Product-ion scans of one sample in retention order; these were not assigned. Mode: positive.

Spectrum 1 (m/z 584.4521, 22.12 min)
584.4600:61; 566.3040:3; 531.3500:4; 528.2200:3; 476.6850:3; 443.2180:2; 385.1770:3; 384.4221:40; 371.2040:4; 340.1880:5; 311.3091:100; 285.1840:3; 274.1190:39; 242.0381:20; 182.0200:5; 138.1590:2; 133.0021:3; 124.0991:46; 123.1120:14; 118.1320:5; 100.0460:6; 89.1110:4

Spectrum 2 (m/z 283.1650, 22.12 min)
142.0910:100; 88.0800:37; 69.0741:5; 57.0461:4; 54.9341:13

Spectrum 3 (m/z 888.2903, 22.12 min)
871.4300:3; 442.3360:3; 441.3111:4; 315.3061:13; 314.3100:11; 310.2921:100; 292.2961:8; 267.2040:27; 249.2401:5; 189.1290:2; 184.0620:3; 169.1490:16; 150.9901:4; 142.1550:3; 123.0161:4; 111.0430:5; 109.1040:13; 97.0900:8; 95.0981:27; 85.0851:5; 83.0310:8; 81.1150:9

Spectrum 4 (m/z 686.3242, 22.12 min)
571.5360:74; 431.1010:33; 429.9420:13; 429.1950:26; 361.0650:52; 360.1740:12; 359.7470:11; 358.9970:38; 357.0791:24; 356.1310:18; 355.0721:100; 342.0120:11; 298.9780:48; 285.0930:19; 284.7480:10; 227.1730:10; 225.0120:15; 223.1390:32; 221.0520:11; 184.0791:14; 129.9981:13; 72.9530:10

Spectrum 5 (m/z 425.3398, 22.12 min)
409.6741:7; 408.3560:7; 370.3120:100; 326.2880:7; 314.1681:70; 271.0490:20; 228.9841:36; 201.9371:10; 155.9590:11; 154.9731:32; 137.1210:7; 126.9930:11; 109.0421:11; 101.0510:18; 95.0790:7; 86.0701:10; 85.1040:28; 81.0520:10; 72.0481:11; 71.0181:43; 66.9320:8; 56.9281:23

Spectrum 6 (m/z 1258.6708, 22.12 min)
1163.9971:4; 940.6750:7; 915.9890:2; 912.2861:9; 840.3720:5; 812.8151:3; 812.3591:100; 811.2921:3; 809.5121:4; 787.5280:2; 717.4430:2; 711.6150:3; 679.2841:6; 666.3960:3; 663.6610:4; 659.3470:4; 643.7020:3; 577.1551:5; 519.2660:3; 469.6870:12; 469.2600:44; 462.4510:5

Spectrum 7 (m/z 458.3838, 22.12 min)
441.4160:9; 423.4190:10; 402.2660:28; 387.2540:9; 367.2150:9; 346.1070:17; 341.2171:8; 317.8340:11; 315.2170:23; 311.3381:14; 308.3200:68; 203.2021:76; 199.0600:100; 185.1380:16; 181.1170:46; 152.9840:14; 139.0241:14; 133.1690:25; 123.0970:9; 120.9830:27; 109.0031:23; 71.0640:18

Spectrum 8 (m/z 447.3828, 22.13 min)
429.4760:2; 360.9620:11; 358.9610:2; 343.0471:2; 167.0941:15; 165.0260:4; 148.9751:100; 99.0380:4; 91.0250:2; 85.1040:13; 83.0520:2; 73.0230:3; 71.0161:13; 57.0390:11

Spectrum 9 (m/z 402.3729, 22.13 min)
385.3730:7; 367.3060:13; 313.1090:14; 299.0131:15; 295.0320:33; 281.1490:3; 239.0170:33; 227.0870:11; 225.0580:51; 223.1460:3; 221.0590:26; 167.0381:11; 149.0390:13; 99.0331:100; 97.0670:2; 91.0851:4; 80.9530:3; 73.0390:8; 54.9891:3

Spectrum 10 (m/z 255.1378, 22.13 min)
237.1771:11; 227.0430:9; 213.0400:9; 199.0721:56; 195.1520:10; 185.1420:9; 181.0400:9; 171.0671:9; 159.1090:13; 149.0731:8; 142.0551:10; 111.0061:10; 108.9941:17; 106.9641:10; 99.0540:11; 95.1161:17; 85.1200:16; 83.0280:27; 71.0660:14; 69.0060:34; 57.0100:100; 54.9250:18

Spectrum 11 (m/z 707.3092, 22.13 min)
690.1680:33; 689.4410:9; 672.4640:11; 609.7550:7; 587.4610:10; 584.0911:8; 557.4160:7; 431.9750:10; 427.1951:22; 407.8340:18; 261.3270:9; 244.9840:7; 240.9541:8; 230.2271:100; 184.1230:39; 138.0740:6; 130.0631:26; 111.0180:13; 86.0220:36; 84.0220:22; 70.9940:10; 68.9620:14

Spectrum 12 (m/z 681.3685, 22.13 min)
665.9111:3; 665.3961:31; 623.4391:4; 604.5220:2; 469.1310:2; 315.3040:100; 314.3360:47; 299.0830:3; 264.7430:3; 256.1610:3; 240.0200:3; 226.0511:2; 225.0290:5; 221.1840:5; 184.0461:9; 135.1430:3; 133.1041:6; 120.1080:13; 119.0691:50; 111.0560:2; 102.9990:2; 73.9510:3

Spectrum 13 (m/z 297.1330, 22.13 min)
282.9571:21; 281.1010:20; 241.1390:13; 229.0031:14; 227.0470:100; 225.9941:12; 225.0270:42; 199.0781:12; 133.1041:13; 121.1281:12; 109.1100:10; 97.1240:19; 95.0960:14; 93.0780:10; 91.0230:27; 85.0740:13; 83.0881:13; 81.0051:28; 72.9861:26; 71.0570:24; 68.9940:29; 56.9940:41

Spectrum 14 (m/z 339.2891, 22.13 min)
322.3170:43; 304.2531:50; 283.0620:90; 149.1440:28; 136.1361:23; 135.0641:31; 123.0171:21; 121.1230:30; 112.0850:26; 111.0861:59; 109.1401:40; 98.1080:22; 97.0520:78; 85.0841:34; 84.0710:22; 83.0841:85; 81.0240:42; 71.0371:44; 69.9930:20; 69.0281:92; 57.0160:100; 54.9310:27

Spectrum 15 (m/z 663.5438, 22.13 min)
645.6650:4; 621.8660:6; 607.4200:34; 603.5071:4; 551.3460:49; 539.8870:12; 527.0370:3; 512.8931:7; 497.9501:6; 495.3950:16; 495.0500:5; 455.5480:3; 428.8221:4; 427.7850:5; 401.2050:5; 381.1820:12; 357.7200:3; 185.0420:3; 184.0480:100; 97.1260:4; 94.9961:3; 68.9400:4

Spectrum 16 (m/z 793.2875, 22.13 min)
775.5660:7; 775.1120:4; 669.7471:5; 590.1981:3; 546.1401:8; 522.0410:5; 475.2600:3; 185.0040:9; 184.0280:88; 130.0740:14; 125.0091:3; 123.0780:4; 120.8520:3; 112.0100:3; 95.0040:6; 87.0000:7; 86.0670:100; 84.1100:4; 83.1170:3; 80.9870:5; 70.9700:5; 68.9890:19

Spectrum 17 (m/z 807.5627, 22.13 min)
772.4111:14; 534.2470:3; 533.9010:4; 490.0190:8; 312.2850:2; 294.2581:3; 269.2420:7; 268.2650:12; 187.0800:2; 186.0791:18; 185.0831:33; 184.0811:100; 124.9650:2

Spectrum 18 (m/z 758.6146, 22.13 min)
604.2640:2; 603.6301:71; 381.3300:7; 339.2931:38; 265.2690:6; 184.0921:100; 125.0760:2; 86.0670:5

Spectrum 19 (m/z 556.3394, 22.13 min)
501.4630:4; 315.3330:100; 314.3670:32

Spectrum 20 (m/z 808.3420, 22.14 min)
773.3360:10; 625.5781:3; 550.4250:7; 533.9080:3; 491.1581:3; 490.1410:3; 269.3260:2; 268.2990:2; 222.2340:3; 186.0940:6; 185.0320:11; 184.0491:100

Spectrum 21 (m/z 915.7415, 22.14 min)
643.4340:3; 567.8630:3; 564.4210:3; 493.2740:2; 485.2690:3; 472.0611:2; 471.4050:56; 470.8300:3; 470.3770:100; 469.9320:5; 469.3370:57; 455.2800:3

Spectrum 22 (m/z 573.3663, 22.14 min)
556.3340:43; 314.3900:100

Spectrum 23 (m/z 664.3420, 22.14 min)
647.6180:4; 623.1250:2; 622.7061:4; 609.3720:2; 605.5540:3; 563.1930:2; 553.2761:5; 541.0320:5; 513.9750:4; 498.8271:3; 456.9740:2; 315.3391:100; 314.3770:72; 203.0811:2; 184.9290:3; 184.0550:8; 86.0140:2

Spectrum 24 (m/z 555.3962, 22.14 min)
499.3781:100; 443.3420:19; 183.9870:2

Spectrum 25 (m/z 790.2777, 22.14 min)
772.3870:41; 728.3900:6; 674.1871:3; 660.0950:3; 534.1040:51; 508.0331:6; 490.0560:100; 312.2101:7; 311.3550:4; 294.2820:26; 269.2610:14; 268.3101:49; 267.3070:10; 196.1891:3; 184.0820:7; 140.1330:3; 111.0820:6; 97.1200:17; 95.0770:3; 83.0900:16; 71.0250:7; 68.9850:11

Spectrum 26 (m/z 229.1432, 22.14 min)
201.0851:2; 173.0441:3; 151.0641:3; 145.0560:2; 142.1541:3; 115.0810:6; 114.1200:12; 109.1420:3; 107.9461:8; 105.0760:2; 101.0110:3; 100.0630:100; 95.0281:4; 88.1111:5; 83.0661:4; 71.0911:2; 69.0650:15; 56.9650:3; 54.9681:9

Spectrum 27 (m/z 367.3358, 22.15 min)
351.2701:4; 327.1111:35; 313.3010:3; 299.0650:100; 283.0800:4; 281.0860:18; 225.0000:8; 166.9821:83; 161.0221:3; 149.0910:94; 127.1450:2; 123.1241:3; 109.0041:4; 98.9341:6; 90.9730:6; 85.0181:3; 82.9940:2; 81.0830:3; 73.0210:6; 70.9801:6; 67.0841:4; 56.9411:11

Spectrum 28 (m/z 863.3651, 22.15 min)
845.0700:7; 786.5310:6; 778.5181:10; 772.3491:35; 744.5090:7; 685.3661:7; 591.0991:8; 589.9490:7; 573.3351:13; 525.3041:8; 490.1430:27; 469.2990:9; 461.1431:9; 414.2090:7; 294.0470:6; 268.2480:13; 239.2411:11; 184.0300:20; 167.8720:8; 112.1161:6; 97.0950:12; 74.0300:100

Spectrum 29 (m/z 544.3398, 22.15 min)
526.7520:4; 526.3620:8; 488.3000:5; 487.2230:4; 485.3640:16; 454.2270:2; 432.2860:7; 261.0261:2; 184.1270:100; 126.0000:2; 104.0520:66; 102.1330:3; 86.0710:7; 85.0290:3

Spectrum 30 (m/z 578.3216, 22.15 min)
567.7170:6; 561.5301:5; 560.2470:4; 522.3961:99; 521.2941:5; 507.2230:4; 476.2960:4; 466.2590:100; 465.2890:28; 412.1760:4; 410.2080:11; 391.8230:4; 286.2320:4; 285.0030:4; 216.1600:6; 202.0561:7; 184.0551:31; 183.1001:8; 132.1410:5; 123.0410:6; 102.0270:7; 94.9800:4

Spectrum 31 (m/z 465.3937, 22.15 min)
447.2191:9; 432.1570:11; 430.3890:18; 409.2680:100; 408.7870:5; 405.3071:7; 362.3030:6; 361.9160:12; 360.0540:8; 353.1310:27; 180.0330:5; 149.0311:6; 135.1540:5; 121.1020:5; 109.1020:7; 97.1161:10; 95.0080:12; 85.0990:5; 80.9550:5; 71.0231:7; 69.0550:8; 56.8980:13

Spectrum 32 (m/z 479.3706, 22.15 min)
461.3810:29; 430.4651:21; 423.3270:97; 419.3040:20; 372.3060:19; 367.0891:24; 297.1630:26; 285.0630:20; 240.0740:17; 238.9550:23; 227.0591:24; 225.9760:17; 225.1141:19; 223.9810:23; 222.1890:15; 202.1050:21; 167.0000:16; 165.0331:21; 148.9300:20; 141.9731:100; 123.1580:19; 88.1240:30

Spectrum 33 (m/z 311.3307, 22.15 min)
239.0401:100; 226.9580:11; 225.0240:44; 221.0831:89; 149.0730:5; 135.0790:7; 123.1021:5; 121.1350:6; 111.0500:10; 109.0650:8; 101.0290:6; 97.1060:9; 95.0800:11; 91.0001:17; 85.0430:6; 83.0920:18; 72.9370:27; 71.0700:10; 69.0161:18; 59.0180:8; 56.9600:30; 54.9761:6

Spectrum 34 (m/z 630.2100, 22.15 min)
431.0030:10; 375.0520:15; 374.2280:14; 373.1230:21; 362.9561:11; 361.0960:20; 359.0630:51; 358.1200:48; 357.0840:100; 355.9870:27; 355.0481:18; 301.0030:21; 300.1230:15; 299.1190:18; 287.0421:19; 227.0151:11; 226.0280:14; 225.0051:25; 224.0690:13; 222.9950:21; 91.0340:11; 72.9430:14

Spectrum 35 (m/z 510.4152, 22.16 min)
510.4180:100; 492.4870:4; 464.4250:11; 365.2350:4; 267.2631:2; 244.0890:5; 226.1700:21; 198.1460:5; 183.9320:9; 180.1330:4; 142.0160:2; 138.0800:2; 123.1160:5; 122.0840:1; 116.1451:2; 104.1200:6; 98.0590:3; 86.0580:2; 82.9740:6; 81.1151:4; 73.9460:2; 71.0500:1

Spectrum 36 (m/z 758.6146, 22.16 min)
622.7501:2; 605.1080:4; 604.6100:62; 603.7900:2; 603.4660:7; 469.4471:3; 382.2360:3; 381.2271:4; 340.1481:11; 339.2701:22; 299.0650:6; 266.2360:3; 264.2731:3; 185.0780:13; 184.0350:100; 138.0310:2; 95.0020:2; 86.0380:5

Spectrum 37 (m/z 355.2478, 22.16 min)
337.3680:2; 303.0201:4; 284.9880:100; 269.0381:17; 267.1920:5; 249.1480:4; 123.0590:3; 109.0730:3; 95.1040:4; 91.0291:60; 85.0920:3; 74.9321:3; 73.0230:68; 57.0201:8

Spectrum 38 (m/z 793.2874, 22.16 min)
735.4390:7; 670.5800:5; 641.5380:3; 613.5771:3; 611.7160:8; 569.2670:3; 524.0920:3; 477.7130:4; 469.1410:3; 390.0380:3; 318.2290:3; 221.8650:4; 202.0690:3; 187.8810:3; 185.9350:5; 185.0940:11; 184.1080:100; 146.9431:3; 137.1190:3; 87.0300:3; 85.9630:15; 69.0030:6

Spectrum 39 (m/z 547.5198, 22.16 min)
530.4720:11; 529.8860:5; 529.3691:11; 511.5021:4; 491.3361:4; 488.1931:8; 413.3420:5; 227.2060:48; 210.1741:100; 184.0610:12; 163.1850:4; 135.0121:7; 129.0230:5; 123.0420:5; 119.0690:6; 111.0571:5; 109.0150:8; 97.0450:3; 95.0950:6; 85.0551:5; 82.9400:5; 81.0200:5

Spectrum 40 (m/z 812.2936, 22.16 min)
796.9741:5; 788.0311:5; 746.4971:4; 681.9421:3; 669.8911:4; 631.4061:19; 600.0820:50; 599.2530:12; 576.3190:4; 542.9820:5; 468.9341:4; 428.5270:5; 401.1970:4; 372.0700:4; 368.3060:6; 307.1730:3; 298.9860:5; 198.0780:3; 184.0031:100; 165.0120:5; 109.0861:3; 86.0210:5

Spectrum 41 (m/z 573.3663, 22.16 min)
558.0231:6; 557.3790:47; 556.6110:4; 556.2030:3; 515.5910:3; 501.3550:4; 315.9590:2; 315.3290:100; 314.7030:3; 314.3300:37; 184.0591:5; 164.9790:2; 123.1211:3; 121.0501:4; 111.0320:3; 108.9690:2; 86.0551:3; 85.0941:3; 74.0770:6; 70.0761:3

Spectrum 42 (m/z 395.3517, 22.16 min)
377.3661:19; 362.3260:5; 359.3381:8; 339.2541:9; 335.1591:5; 225.0621:6; 146.9691:5; 143.0830:9; 129.0680:26; 124.9010:5; 121.0880:9; 111.0421:100; 109.1040:5; 101.0831:85; 100.0950:7; 95.0951:15; 85.1130:14; 83.0810:26; 81.0520:10; 71.0160:24; 68.9870:12; 54.9431:21

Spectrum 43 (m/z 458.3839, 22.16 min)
403.3480:22; 381.2730:20; 369.0490:12; 347.1340:11; 313.0780:11; 305.3060:22; 299.0740:70; 295.0851:26; 284.9520:10; 281.0170:13; 239.0641:76; 226.9100:21; 225.0380:100; 221.0780:64; 207.0900:34; 203.0730:8; 202.0371:8; 166.9471:56; 148.9711:46; 127.1030:13; 91.0011:18; 73.0171:23

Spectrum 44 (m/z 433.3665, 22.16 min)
417.2081:16; 416.2670:22; 379.4670:24; 285.1620:48; 284.0800:16; 216.0771:31; 202.0551:57; 168.0420:26; 167.0220:100; 150.9341:40; 149.0560:40; 123.0200:30; 120.9441:26; 119.1260:60; 111.0931:28; 109.0410:17; 102.0581:20; 97.0321:42; 85.0900:52; 83.0701:33; 71.0100:26; 68.9750:27

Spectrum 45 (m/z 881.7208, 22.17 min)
469.4670:8; 435.3690:14; 185.0410:15; 184.1040:100; 124.9801:2; 86.0330:5

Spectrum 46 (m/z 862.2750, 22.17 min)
844.4700:20; 826.3600:16; 746.0300:21; 718.4260:16; 634.1830:18; 601.5591:14; 594.5510:11; 594.2220:13; 593.6171:12; 590.0000:100; 537.5260:10; 483.2890:13; 480.4850:10; 467.1860:13; 264.1391:29; 241.2351:10; 240.1511:29; 239.2251:12; 183.9540:18; 96.9610:10; 94.9380:10; 83.0810:10

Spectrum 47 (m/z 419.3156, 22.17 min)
403.4740:30; 403.0331:16; 385.3570:13; 365.1110:21; 172.1620:70; 171.0681:48; 165.0670:20; 150.9000:36; 149.9650:45; 148.8750:79; 137.1281:14; 109.1080:14; 97.0230:13; 95.0250:31; 86.1100:21; 85.0550:69; 82.9470:17; 81.0440:22; 71.9980:35; 71.0431:100; 69.0411:16; 56.9910:51

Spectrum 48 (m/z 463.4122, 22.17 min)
445.9780:8; 445.2610:9; 430.1771:46; 407.3680:12; 403.4160:13; 359.9301:100; 358.9290:36; 342.1291:11; 341.6740:5; 341.0391:5; 193.1231:5; 177.1660:11; 168.0160:9; 167.0260:10; 150.0300:7; 148.9890:9; 123.1131:5; 97.1310:6; 91.0240:10; 73.0141:13; 69.0580:5; 56.9430:5

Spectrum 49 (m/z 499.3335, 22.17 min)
481.4260:2; 443.2680:100; 387.2331:26

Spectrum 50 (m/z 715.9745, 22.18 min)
606.0680:50; 591.8980:32; 578.9171:67; 564.9470:13; 563.9611:18; 542.8530:46; 536.8140:10; 521.8950:12; 515.8800:16; 514.7670:23; 510.9490:100; 495.8410:11; 483.8310:31; 468.8770:86; 467.9011:20; 441.7131:39; 426.7831:91; 400.9070:18; 399.7380:39; 384.7520:87; 371.6910:9; 356.9001:15

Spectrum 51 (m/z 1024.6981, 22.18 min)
989.4740:9; 939.8190:9; 851.3840:7; 827.6130:7; 826.4921:7; 809.8800:5; 681.3620:5; 677.3710:5; 578.2670:10; 560.1810:6; 469.4250:100; 469.0811:11; 443.3470:7; 434.3170:6; 390.4010:7; 372.7150:5; 367.4040:5; 251.2590:8; 183.9850:10; 172.8711:6; 146.8550:7; 107.9360:6

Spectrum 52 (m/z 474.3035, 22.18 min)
457.2501:41; 439.4000:13; 418.2240:74; 397.3741:25; 393.3710:55; 377.7361:14; 377.2680:32; 362.3600:24; 361.9540:17; 361.1911:16; 345.3391:39; 345.0310:86; 337.3490:23; 306.1790:12; 289.1331:100; 281.2550:14; 232.9191:64; 225.0500:17; 201.0941:13; 158.9920:13; 119.0370:23; 56.9100:31

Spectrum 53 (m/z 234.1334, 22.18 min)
217.1170:83; 216.0181:5; 206.0740:6; 199.0560:16; 191.2170:4; 176.1661:4; 173.0571:100; 164.0441:3; 155.0260:61; 147.0351:7; 129.0331:6; 117.1210:4; 111.0470:52; 109.0481:4; 101.0170:19; 99.0321:8; 89.0120:11; 84.9480:5; 71.0560:7; 58.9000:5; 56.9600:9; 54.9810:18

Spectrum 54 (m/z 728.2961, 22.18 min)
286.7580:3; 286.2531:100; 184.0580:48

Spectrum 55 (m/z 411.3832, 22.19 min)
393.4130:13; 355.3470:20; 327.0400:17; 229.1780:17; 215.1400:21; 201.1160:22; 189.1080:13; 187.1161:18; 175.1410:44; 163.1520:14; 149.0061:17; 123.1281:27; 111.1110:28; 109.0550:57; 97.0370:41; 84.9680:66; 81.0790:56; 74.0860:20; 71.0590:86; 69.0130:32; 67.0470:24; 57.0220:100

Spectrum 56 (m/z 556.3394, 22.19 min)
541.4420:7; 540.1281:3; 523.4921:2; 502.8061:2; 502.3290:8; 501.4740:2; 485.3090:9; 429.2701:2; 426.2991:4; 411.3800:4; 383.3610:4; 339.3011:37; 316.9481:3; 316.3040:100; 315.1540:27; 314.1120:3; 285.0320:3; 233.0551:2; 137.0440:2; 131.9841:4; 123.1320:3; 83.0960:4

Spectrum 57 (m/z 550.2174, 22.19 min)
510.9041:13; 497.3580:31; 468.8820:34; 441.2590:7; 440.8511:5; 426.8500:55; 384.7980:100; 372.0380:10; 356.6950:29; 355.9690:8; 302.0531:7; 298.1271:6; 242.0780:6; 241.0470:17; 240.1380:19; 239.1310:12; 227.0420:11; 225.9900:10; 223.1160:12; 222.0901:9; 221.1120:13; 148.9220:6

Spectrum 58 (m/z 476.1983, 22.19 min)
430.3020:19; 423.2940:100; 419.3811:25; 412.4631:21; 372.0960:41; 367.1740:15; 302.1500:28; 298.0540:19; 297.0880:15; 284.2830:18; 241.0720:21; 240.0451:38; 227.0190:24; 225.1540:20; 223.9611:16; 223.0730:18; 202.0350:15; 164.9341:19; 149.0801:22; 142.0780:82; 123.1590:19; 88.0490:18

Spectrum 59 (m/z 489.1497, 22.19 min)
471.2531:3; 433.3240:31; 429.2621:3; 419.2931:3; 418.8900:3; 412.4280:100; 411.4450:16; 411.0430:11; 377.2270:21; 359.1560:3; 328.1820:3; 321.0570:4; 160.0540:12; 159.1131:35; 149.0770:3; 122.9510:7; 109.0370:3; 104.9621:14; 95.0090:5; 82.9280:3; 81.0501:3; 56.9520:4

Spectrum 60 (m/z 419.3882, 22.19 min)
363.2111:2; 307.1880:2; 167.0140:2; 149.0150:100; 85.1070:41; 71.0421:67; 56.9610:30

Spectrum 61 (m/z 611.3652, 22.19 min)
593.3620:2; 555.3051:46; 539.9891:2; 500.0781:3; 499.2640:100; 470.8290:3; 470.3720:8; 443.2830:14; 391.6951:4; 356.0641:20; 355.1000:17; 298.9781:4; 286.0651:3; 285.2370:3; 284.7810:3; 268.9520:2; 221.0840:3; 202.0810:6; 184.1150:3; 151.1590:3; 149.0751:3; 123.1560:3

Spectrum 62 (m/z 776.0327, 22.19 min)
716.0911:60; 605.8890:23; 593.4351:35; 591.9640:31; 578.8840:50; 564.9450:13; 542.7810:58; 526.9080:19; 523.7820:13; 514.9660:19; 510.9930:100; 483.8550:26; 468.8441:64; 467.8201:14; 441.7341:31; 426.8060:67; 399.8700:23; 384.7030:59; 359.0510:13; 355.1411:19; 146.9670:12; 86.0571:22

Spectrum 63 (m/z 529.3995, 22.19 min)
511.4041:18; 473.3311:18; 469.3430:2; 417.3370:30; 361.2490:3; 346.4180:3; 184.0361:100

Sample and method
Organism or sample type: Homo sapiens
Mass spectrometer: Orbitrap Eclipse
Preparation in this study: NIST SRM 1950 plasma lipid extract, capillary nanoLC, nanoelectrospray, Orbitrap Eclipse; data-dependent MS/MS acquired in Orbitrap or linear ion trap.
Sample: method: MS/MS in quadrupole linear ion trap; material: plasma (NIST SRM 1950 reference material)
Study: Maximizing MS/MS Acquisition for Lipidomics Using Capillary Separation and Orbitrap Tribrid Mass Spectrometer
